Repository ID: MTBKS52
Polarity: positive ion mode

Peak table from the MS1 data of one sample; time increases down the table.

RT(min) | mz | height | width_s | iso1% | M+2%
17.50 | 741.879 | 1.8e1 | 4 | - | -
17.50 | 493.458 | 1.5e1 | 5 | - | -
17.50 | 497.488 | 1.4e1 | 5 | - | -
17.51 | 617.569 | 4.6e1 | 7 | - | -
17.51 | 522.498 | 4.5e1 | 11 | - | -
17.51 | 593.575 | 4.3e1 | 5 | - | -
17.51 | 229.142 | 3.9e1 | 15 | - | -
17.51 | 575.523 | 3.9e1 | 4 | - | -
17.51 | 732.720 | 3.3e1 | 11 | - | -
17.51 | 215.126 | 3.3e1 | 6 | - | -
17.51 | 556.577 | 2.9e1 | 5 | - | -
17.51 | 746.752 | 2.5e1 | 5 | - | -
17.51 | 693.698 | 2.5e1 | 5 | - | -
17.51 | 427.290 | 1.9e1 | 5 | - | -
17.51 | 124.088 | 1.6e1 | 7 | - | -
17.51 | 764.786 | 1.1e1 | 3 | - | -
17.52 | 536.515 | 5.5e1 | 21 | - | -
17.52 | 628.576 | 5.0e1 | 27 | - | -
17.52 | 560.519 | 4.1e1 | 5 | - | -
17.52 | 679.688 | 3.2e1 | 12 | - | -
17.52 | 627.547 | 2.7e1 | 3 | - | -
17.52 | 671.627 | 2.2e1 | 5 | - | -
17.52 | 760.749 | 2.1e1 | 5 | - | -
17.52 | 197.973 | 2.1e1 | 4 | - | -
17.52 | 841.792 | 1.8e1 | 4 | - | -
17.52 | 745.739 | 1.6e1 | 5 | - | -
17.52 | 513.401 | 1.4e1 | 4 | - | -
17.53 | 548.515 | 5.5e1 | 12 | - | -
17.53 | 591.566 | 5.4e1 | 17 | - | -
17.53 | 625.648 | 3.3e1 | 4 | - | -
17.53 | 570.595 | 3.2e1 | 4 | - | -
17.53 | 508.480 | 3.0e1 | 16 | - | -
17.53 | 544.484 | 2.4e1 | 9 | - | -
17.54 | 553.548 | 3.5e1 | 10 | - | -
17.54 | 684.643 | 3.2e1 | 5 | - | -
17.54 | 494.473 | 3.1e1 | 4 | - | -
17.54 | 612.534 | 2.6e1 | 6 | - | -
17.54 | 712.906 | 1.2e1 | 4 | - | -
17.54 | 529.545 | 1.1e1 | 3 | - | -
17.55 | 510.493 | 3.8e1 | 4 | - | -
17.55 | 304.971 | 3.1e1 | 4 | - | -
17.55 | 659.628 | 2.8e1 | 8 | - | -
17.55 | 547.494 | 2.7e1 | 4 | - | -
17.55 | 257.133 | 1.8e1 | 4 | - | -
17.56 | 1021.650 | 5.5e1 | 12 | - | -
17.56 | 663.655 | 3.9e1 | 8 | - | -
17.56 | 619.602 | 3.9e1 | 8 | - | -
17.56 | 656.609 | 3.8e1 | 15 | - | -
17.56 | 496.478 | 2.8e1 | 5 | - | -
17.56 | 823.524 | 2.3e1 | 3 | - | -
17.56 | 647.618 | 5.2e1 | 5 | - | -
17.56 | 540.550 | 4.9e1 | 6 | - | -
17.56 | 614.558 | 4.2e1 | 5 | - | -
17.56 | 600.549 | 3.8e1 | 7 | - | -
17.56 | 586.525 | 3.6e1 | 13 | - | -
17.56 | 217.106 | 2.4e1 | 9 | - | -
17.56 | 112.087 | 1.9e1 | 3 | - | -
17.56 | 471.341 | 1.8e1 | 3 | - | -
17.57 | 522.507 | 3.8e1 | 5 | - | -
17.57 | 215.127 | 3.3e1 | 14 | - | -
17.57 | 639.658 | 3.1e1 | 9 | - | -
17.57 | 601.546 | 3.1e1 | 7 | - | -
17.57 | 539.535 | 2.8e1 | 8 | - | -
17.57 | 712.656 | 2.7e1 | 5 | - | -
17.57 | 521.477 | 2.6e1 | 5 | - | -
17.57 | 654.585 | 2.6e1 | 4 | - | -
17.57 | 494.463 | 2.5e1 | 11 | - | -
17.57 | 657.601 | 2.3e1 | 6 | - | -
17.57 | 504.456 | 1.8e1 | 10 | - | -
17.58 | 129.988 | 5.5e1 | 53 | - | -
17.58 | 441.302 | 4.8e1 | 5 | - | -
17.58 | 574.534 | 4.4e1 | 6 | - | -
17.58 | 182.189 | 3.7e1 | 9 | - | -
17.58 | 611.624 | 3.6e1 | 7 | - | -
17.58 | 641.581 | 3.0e1 | 5 | - | -
17.58 | 517.441 | 1.4e1 | 3 | - | -
17.59 | 714.681 | 2.8e1 | 9 | - | -
17.59 | 746.740 | 2.0e1 | 4 | - | -
17.59 | 527.536 | 1.9e1 | 5 | - | -
17.59 | 1016.782 | 1.2e1 | 5 | - | -
17.60 | 186.151 | 3.3e1 | 9 | - | -
17.60 | 571.490 | 2.5e1 | 9 | - | -
17.60 | 717.711 | 1.9e1 | 5 | - | -
17.60 | 197.979 | 1.9e1 | 4 | - | -
17.61 | 627.545 | 2.9e1 | 4 | - | -
17.61 | 583.600 | 2.5e1 | 4 | - | -
17.61 | 105.955 | 4.4e1 | 5 | - | -
17.61 | 102.128 | 4.1e1 | 7 | - | -
17.61 | 637.642 | 3.6e1 | 4 | - | -
17.61 | 508.933 | 2.1e1 | 5 | - | -
17.61 | 597.498 | 2.1e1 | 5 | - | -
17.61 | 722.419 | 1.8e1 | 6 | - | -
17.61 | 431.920 | 1.5e1 | 3 | - | -
17.62 | 605.588 | 3.4e1 | 4 | - | -
17.62 | 547.496 | 2.3e1 | 6 | - | -
17.62 | 331.213 | 1.4e1 | 3 | - | -
17.63 | 705.819 | 2.8e1 | 4 | - | -
17.63 | 304.981 | 2.0e1 | 5 | - | -
17.63 | 1044.804 | 1.5e1 | 2 | - | -
17.64 | 617.579 | 3.9e1 | 6 | - | -
17.64 | 413.268 | 3.6e1 | 7 | - | -
17.64 | 567.559 | 3.4e1 | 5 | - | -
17.64 | 670.623 | 3.1e1 | 7 | - | -
17.64 | 771.854 | 2.4e1 | 5 | - | -
17.64 | 506.465 | 1.7e1 | 6 | - | -
17.65 | 602.556 | 4.5e1 | 5 | - | -
17.65 | 1022.671 | 4.3e1 | 9 | - | -
17.65 | 229.138 | 3.2e1 | 6 | - | -
17.65 | 526.524 | 3.1e1 | 5 | - | -
17.65 | 977.774 | 2.8e1 | 11 | - | -
17.65 | 726.690 | 2.6e1 | 4 | - | -
17.65 | 970.717 | 2.0e1 | 5 | - | -
17.65 | 518.473 | 1.5e1 | 4 | - | -
17.66 | 718.710 | 3.5e1 | 5 | - | -
17.66 | 512.502 | 1.6e1 | 3 | - | -
17.67 | 1314.754 | 4.2e1 | 10 | - | -
17.67 | 609.620 | 3.7e1 | 4 | - | -
17.67 | 1450.728 | 3.6e1 | 9 | - | -
17.67 | 1210.723 | 3.1e1 | 6 | - | -
17.67 | 1075.746 | 2.5e1 | 3 | - | -
17.67 | 432.908 | 1.7e1 | 3 | - | -
17.67 | 1013.826 | 5.1e1 | 3 | - | -
17.67 | 1382.732 | 3.2e1 | 9 | - | -
17.67 | 685.633 | 2.3e1 | 4 | - | -
17.67 | 1315.725 | 2.2e1 | 6 | - | -
17.67 | 1106.687 | 1.8e1 | 6 | - | -
17.68 | 638.653 | 5.1e1 | 9 | - | -
17.68 | 609.461 | 4.9e1 | 7 | - | -
17.68 | 1142.743 | 4.8e1 | 4 | - | -
17.68 | 569.584 | 3.1e1 | 5 | - | -
17.68 | 1346.717 | 2.8e1 | 6 | - | -
17.68 | 1174.692 | 1.9e1 | 7 | - | -
17.69 | 938.769 | 5.5e1 | 8 | - | -
17.69 | 1013.816 | 4.7e1 | 10 | - | -
17.69 | 616.581 | 4.6e1 | 4 | - | -
17.69 | 1081.811 | 4.4e1 | 7 | - | -
17.69 | 635.622 | 4.4e1 | 4 | - | -
17.69 | 1278.715 | 3.6e1 | 8 | - | -
17.69 | 565.549 | 3.5e1 | 6 | - | -
17.69 | 1217.782 | 3.4e1 | 6 | - | -
17.69 | 1518.711 | 3.1e1 | 6 | - | -
17.69 | 242.927 | 2.7e1 | 8 | - | -
17.69 | 1317.746 | 2.3e1 | 5 | - | -
17.69 | 1550.672 | 2.1e1 | 10 | - | -
17.70 | 1006.753 | 5.1e1 | 7 | - | -
17.70 | 1221.752 | 3.4e1 | 5 | 85 | -
17.70 | 661.660 | 3.4e1 | 3 | - | -
17.70 | 625.642 | 2.9e1 | 6 | - | -
17.70 | 668.615 | 2.7e1 | 3 | - | -
17.70 | 984.851 | 2.0e1 | 4 | - | -
17.70 | 102.089 | 2.0e1 | 5 | - | -
17.70 | 704.866 | 1.9e1 | 4 | - | -
17.71 | 1285.771 | 3.8e1 | 10 | - | -
17.71 | 909.786 | 3.6e1 | 8 | - | -
17.71 | 598.519 | 1.9e1 | 5 | - | -
17.71 | 1090.736 | 1.7e1 | 5 | - | -
17.71 | 519.457 | 1.5e1 | 5 | - | -
17.72 | 401.936 | 5.4e1 | 20 | - | -
17.72 | 537.907 | 5.2e1 | 11 | - | -
17.72 | 692.691 | 5.2e1 | 6 | - | -
17.72 | 730.728 | 3.0e1 | 6 | - | -
17.72 | 555.569 | 2.7e1 | 4 | - | -
17.72 | 587.519 | 2.6e1 | 3 | - | -
17.72 | 750.766 | 2.1e1 | 5 | - | -
17.72 | 939.767 | 1.8e1 | 7 | - | -
17.72 | 653.561 | 1.8e1 | 4 | - | -
17.72 | 607.587 | 4.9e1 | 3 | - | -
17.72 | 1074.737 | 4.8e1 | 5 | - | -
17.72 | 666.814 | 4.7e1 | 12 | - | -
17.72 | 413.276 | 3.7e1 | 5 | - | -
17.72 | 586.515 | 3.1e1 | 6 | - | -
17.73 | 536.508 | 4.4e1 | 6 | - | -
17.73 | 633.615 | 4.4e1 | 9 | - | -
17.73 | 647.629 | 3.9e1 | 24 | - | -
17.73 | 614.566 | 3.6e1 | 3 | - | -
17.73 | 599.527 | 2.7e1 | 5 | - | -
17.73 | 689.671 | 2.6e1 | 6 | - | -
17.73 | 542.565 | 2.4e1 | 5 | - | -
17.73 | 1353.764 | 2.2e1 | 5 | - | -
17.73 | 735.787 | 2.1e1 | 5 | - | -
17.73 | 722.758 | 1.8e1 | 5 | - | -
17.74 | 700.652 | 3.6e1 | 3 | - | -
17.74 | 684.639 | 3.4e1 | 3 | - | -
17.74 | 639.672 | 3.0e1 | 5 | - | -
17.74 | 549.517 | 2.9e1 | 6 | - | -
17.74 | 535.493 | 2.7e1 | 5 | - | -
17.74 | 506.475 | 1.8e1 | 5 | - | -
17.74 | 961.799 | 1.6e1 | 4 | - | -
17.75 | 568.577 | 5.4e1 | 9 | - | -
17.75 | 591.558 | 4.8e1 | 8 | - | -
17.75 | 560.516 | 4.0e1 | 6 | - | -
17.75 | 1142.726 | 3.8e1 | 4 | - | -
17.75 | 567.564 | 3.6e1 | 7 | - | -
17.75 | 629.578 | 2.6e1 | 5 | - | -
17.75 | 657.614 | 2.5e1 | 6 | - | -
17.75 | 431.918 | 2.1e1 | 3 | - | -
17.75 | 523.499 | 1.9e1 | 11 | - | -
17.76 | 688.669 | 4.6e1 | 4 | - | -
17.76 | 548.515 | 4.5e1 | 7 | - | -
17.76 | 593.573 | 4.5e1 | 6 | - | -
17.76 | 642.598 | 4.2e1 | 5 | 50 | -
17.76 | 577.543 | 4.2e1 | 9 | - | -
17.76 | 534.495 | 4.1e1 | 8 | - | -
17.76 | 651.662 | 3.9e1 | 12 | - | -
17.76 | 675.653 | 3.4e1 | 6 | - | -
17.76 | 539.532 | 3.2e1 | 5 | - | -
17.76 | 559.497 | 3.0e1 | 5 | - | -
17.76 | 1113.719 | 2.4e1 | 5 | - | -
17.76 | 726.677 | 2.3e1 | 6 | - | -
17.76 | 1249.722 | 2.2e1 | 10 | - | -
17.76 | 1221.735 | 2.0e1 | 3 | - | -
17.77 | 642.585 | 4.9e1 | 10 | - | -
17.77 | 589.540 | 4.5e1 | 9 | - | -
17.77 | 607.598 | 4.3e1 | 3 | - | -
17.77 | 619.589 | 4.2e1 | 7 | - | -
17.77 | 614.556 | 3.6e1 | 3 | - | -
17.77 | 553.542 | 3.5e1 | 6 | - | -
17.77 | 721.573 | 2.6e1 | 4 | - | -
17.77 | 496.480 | 2.5e1 | 6 | - | -
17.77 | 533.479 | 2.4e1 | 4 | - | -
17.77 | 638.644 | 5.2e1 | 5 | - | -
17.77 | 540.550 | 5.1e1 | 8 | - | -
17.77 | 574.533 | 3.9e1 | 6 | - | -
17.77 | 617.579 | 3.5e1 | 5 | - | -
17.77 | 1043.807 | 2.1e1 | 4 | - | -
17.78 | 550.525 | 5.3e1 | 8 | - | -
17.78 | 630.595 | 5.0e1 | 4 | - | -
17.78 | 129.989 | 4.6e1 | 8 | - | -
17.78 | 674.663 | 4.5e1 | 4 | - | -
17.78 | 524.514 | 4.2e1 | 8 | - | -
17.78 | 666.822 | 4.1e1 | 4 | - | -
17.78 | 661.637 | 3.3e1 | 3 | - | -
17.78 | 573.504 | 2.7e1 | 6 | - | -
17.78 | 546.502 | 2.5e1 | 3 | - | -
17.79 | 563.531 | 4.4e1 | 2 | - | -
17.79 | 637.651 | 4.2e1 | 6 | - | -
17.79 | 623.630 | 3.9e1 | 7 | - | -
17.79 | 631.603 | 3.9e1 | 4 | - | -
17.79 | 611.636 | 2.5e1 | 6 | - | -
17.79 | 556.579 | 2.2e1 | 4 | - | -
17.79 | 598.634 | 1.8e1 | 4 | - | -
17.83 | 117.961 | 5.5e1 | 3 | - | -
17.83 | 102.507 | 4.5e1 | 2 | - | -
17.83 | 520.717 | 2.8e1 | 7 | - | -
17.83 | 137.967 | 4.6e1 | 4 | - | -
17.84 | 145.930 | 4.8e1 | 9 | - | -
17.84 | 125.966 | 3.9e1 | 5 | - | -
17.84 | 163.991 | 2.3e1 | 9 | - | -
17.84 | 709.564 | 1.5e1 | 5 | - | -
17.85 | 304.883 | 2.5e1 | 4 | - | -
17.85 | 477.706 | 1.7e1 | 3 | - | -
17.85 | 346.798 | 1.4e1 | 2 | - | -
17.87 | 487.721 | 2.2e1 | 2 | - | -
17.87 | 291.873 | 1.4e1 | 2 | - | -
17.87 | 412.739 | 1.4e1 | 3 | - | -
17.87 | 575.652 | 1.1e1 | 3 | - | -
17.88 | 458.734 | 4.3e1 | 4 | - | -
17.88 | 139.467 | 2.3e1 | 7 | - | -
17.88 | 544.657 | 1.4e1 | 3 | - | -
17.88 | 425.757 | 5.3e1 | 3 | - | -
17.88 | 133.930 | 3.6e1 | 3 | - | -
17.88 | 174.954 | 2.9e1 | 4 | - | -
17.88 | 212.883 | 2.3e1 | 6 | - | -
17.88 | 280.914 | 1.9e1 | 5 | - | -
17.89 | 174.958 | 2.9e1 | 6 | - | -
17.89 | 530.649 | 1.3e1 | 4 | - | -
17.90 | 434.707 | 3.1e1 | 3 | - | -
17.90 | 255.917 | 1.8e1 | 4 | - | -
17.90 | 170.970 | 1.3e1 | 5 | - | -
17.91 | 358.812 | 4.9e1 | 3 | - | -
17.91 | 184.975 | 3.2e1 | 4 | - | -
17.91 | 479.713 | 2.1e1 | 4 | - | -
17.91 | 117.936 | 2.0e1 | 4 | - | -
17.91 | 273.885 | 1.8e1 | 5 | - | -
17.92 | 453.781 | 3.5e1 | 5 | - | -
17.92 | 246.862 | 2.6e1 | 4 | - | -
17.92 | 285.896 | 1.0e1 | 4 | - | -
17.93 | 140.955 | 3.0e1 | 4 | - | -
17.93 | 494.818 | 2.0e1 | 5 | - | -
17.94 | 112.960 | 5.1e1 | 26 | - | -
17.94 | 408.789 | 3.4e1 | 4 | - | -
17.94 | 110.519 | 3.2e1 | 14 | - | -
17.94 | 230.887 | 1.7e1 | 5 | - | -
17.94 | 406.783 | 1.4e1 | 3 | - | -
17.94 | 405.796 | 2.7e1 | 2 | - | -
17.94 | 436.776 | 1.0e1 | 6 | - | -
17.95 | 109.021 | 1.8e1 | 13 | - | -
17.95 | 607.673 | 1.5e1 | 4 | - | -
17.96 | 117.939 | 3.4e1 | 4 | - | -
17.96 | 426.851 | 2.0e1 | 5 | - | -
17.96 | 609.662 | 1.2e1 | 3 | - | -
17.97 | 140.959 | 2.2e1 | 6 | - | -
17.97 | 125.471 | 1.7e1 | 5 | - | -
17.97 | 322.359 | 1.6e1 | 2 | - | -
17.97 | 422.778 | 1.5e1 | 3 | - | -
17.97 | 122.965 | 1.3e1 | 7 | - | -
17.97 | 693.574 | 1.3e1 | 5 | - | -
17.97 | 539.699 | 1.3e1 | 4 | - | -
17.97 | 140.999 | 1.2e1 | 4 | - | -
17.97 | 457.755 | 1.2e1 | 5 | - | -
17.98 | 144.986 | 3.3e1 | 10 | - | -
17.98 | 223.913 | 2.1e1 | 5 | - | -
17.98 | 451.793 | 1.5e1 | 3 | - | -
17.98 | 201.001 | 1.2e1 | 6 | - | -
17.98 | 148.472 | 1.1e1 | 5 | - | -
17.99 | 210.925 | 5.3e1 | 6 | - | -
17.99 | 156.969 | 3.6e1 | 5 | - | -
17.99 | 350.863 | 2.5e1 | 6 | - | -
17.99 | 185.919 | 1.8e1 | 9 | - | -
17.99 | 136.460 | 1.8e1 | 5 | - | -
17.99 | 385.823 | 4.8e1 | 10 | - | -
17.99 | 185.962 | 4.6e1 | 11 | 23 | -
17.99 | 236.944 | 3.1e1 | 4 | - | -
17.99 | 180.993 | 1.0e1 | 6 | - | -
18.00 | 338.845 | 4.4e1 | 7 | 23 | -
18.00 | 133.970 | 2.5e1 | 13 | - | -
18.00 | 206.434 | 1.7e1 | 8 | - | -
18.00 | 173.949 | 1.3e1 | 5 | - | -
18.01 | 159.968 | 5.5e1 | 29 | - | -
18.01 | 503.753 | 2.4e1 | 3 | - | -
18.01 | 125.470 | 2.1e1 | 14 | - | -
18.01 | 146.979 | 2.1e1 | 4 | - | -
18.01 | 127.457 | 1.6e1 | 11 | - | -
18.01 | 137.987 | 1.2e1 | 6 | - | -
18.01 | 369.747 | 1.1e1 | 8 | - | -
18.02 | 310.850 | 4.7e1 | 15 | - | -
18.02 | 455.768 | 2.8e1 | 9 | - | -
18.02 | 263.864 | 2.7e1 | 5 | - | -
18.02 | 195.926 | 2.1e1 | 5 | - | -
18.02 | 472.771 | 1.2e1 | 5 | - | -
18.02 | 431.747 | 1.1e1 | 4 | - | -
18.03 | 474.768 | 1.1e1 | 8 | - | -
18.04 | 414.748 | 5.3e1 | 4 | - | -
18.04 | 249.388 | 1.9e1 | 9 | - | -
18.04 | 299.914 | 1.3e1 | 4 | - | -
18.04 | 136.464 | 1.2e1 | 13 | - | -
18.04 | 307.855 | 1.2e1 | 12 | - | -
18.04 | 696.570 | 1.0e1 | 4 | - | -
18.05 | 408.791 | 2.4e1 | 3 | - | -
18.05 | 134.476 | 1.6e1 | 9 | - | -
18.05 | 115.968 | 3.5e1 | 4 | - | -
18.05 | 131.970 | 2.8e1 | 4 | - | -
18.05 | 304.888 | 2.2e1 | 6 | - | -
18.05 | 291.864 | 1.2e1 | 4 | - | -
18.05 | 124.962 | 1.2e1 | 12 | - | -
18.05 | 103.956 | 1.1e1 | 6 | - | -
18.05 | 554.727 | 1.0e1 | 6 | - | -
18.06 | 386.829 | 3.8e1 | 10 | - | -
18.06 | 195.919 | 1.8e1 | 5 | - | -
18.06 | 576.665 | 1.5e1 | 5 | - | -
18.06 | 332.880 | 1.3e1 | 5 | - | -
18.07 | 165.449 | 4.9e1 | 17 | - | -
18.07 | 191.931 | 1.5e1 | 11 | - | -
18.07 | 360.302 | 1.1e1 | 5 | - | -
18.08 | 236.947 | 2.1e1 | 2 | - | -
18.08 | 126.963 | 1.5e1 | 4 | - | -
18.08 | 152.993 | 1.3e1 | 6 | - | -
18.08 | 264.878 | 1.0e1 | 4 | - | -
18.09 | 149.955 | 2.0e1 | 5 | - | -
18.09 | 146.974 | 1.6e1 | 5 | - | -
18.09 | 206.432 | 1.5e1 | 4 | - | -
18.10 | 259.886 | 2.3e1 | 3 | - | -
18.10 | 187.963 | 1.7e1 | 6 | - | -
18.10 | 293.846 | 4.5e1 | 10 | 20 | -
18.10 | 144.934 | 1.9e1 | 10 | - | -
18.10 | 140.985 | 1.5e1 | 5 | - | -
18.10 | 129.961 | 1.2e1 | 5 | - | -
18.11 | 260.869 | 1.7e1 | 9 | - | -
18.11 | 153.951 | 1.4e1 | 5 | - | -
18.12 | 293.843 | 5.0e1 | 6 | 18 | -
18.12 | 303.890 | 2.7e1 | 4 | - | -
18.12 | 256.885 | 2.5e1 | 5 | - | -
18.12 | 133.974 | 1.3e1 | 3 | - | -
18.13 | 338.842 | 4.3e1 | 9 | - | -
18.14 | 408.781 | 3.0e1 | 12 | - | -
18.14 | 153.945 | 1.8e1 | 13 | - | -
18.15 | 244.872 | 1.4e1 | 4 | - | -
18.16 | 145.936 | 3.6e1 | 9 | - | -
18.16 | 248.863 | 1.1e1 | 4 | - | -
18.16 | 166.446 | 1.1e1 | 7 | - | -
18.16 | 295.843 | 1.0e1 | 5 | - | -
18.17 | 115.966 | 4.2e1 | 16 | - | -
18.17 | 293.847 | 4.2e1 | 11 | - | -
18.18 | 310.846 | 3.9e1 | 4 | - | -
18.18 | 156.967 | 2.4e1 | 5 | - | -
18.18 | 318.798 | 2.0e1 | 6 | - | -
18.18 | 236.944 | 1.5e1 | 8 | - | -
18.18 | 369.743 | 1.5e1 | 7 | - | -
18.18 | 145.966 | 1.1e1 | 3 | - | -
18.19 | 275.892 | 2.6e1 | 5 | - | -
18.19 | 408.792 | 2.5e1 | 5 | - | -
18.20 | 363.790 | 2.7e1 | 15 | - | -
18.20 | 410.770 | 2.4e1 | 6 | - | -
18.20 | 242.885 | 1.1e1 | 2 | - | -
18.21 | 414.750 | 3.1e1 | 4 | - | -
18.21 | 117.965 | 1.0e1 | 4 | - | -
18.22 | 145.933 | 2.8e1 | 5 | - | -
18.23 | 140.961 | 1.6e1 | 4 | - | -
18.24 | 275.885 | 2.3e1 | 8 | - | -
18.24 | 126.965 | 2.0e1 | 4 | - | -
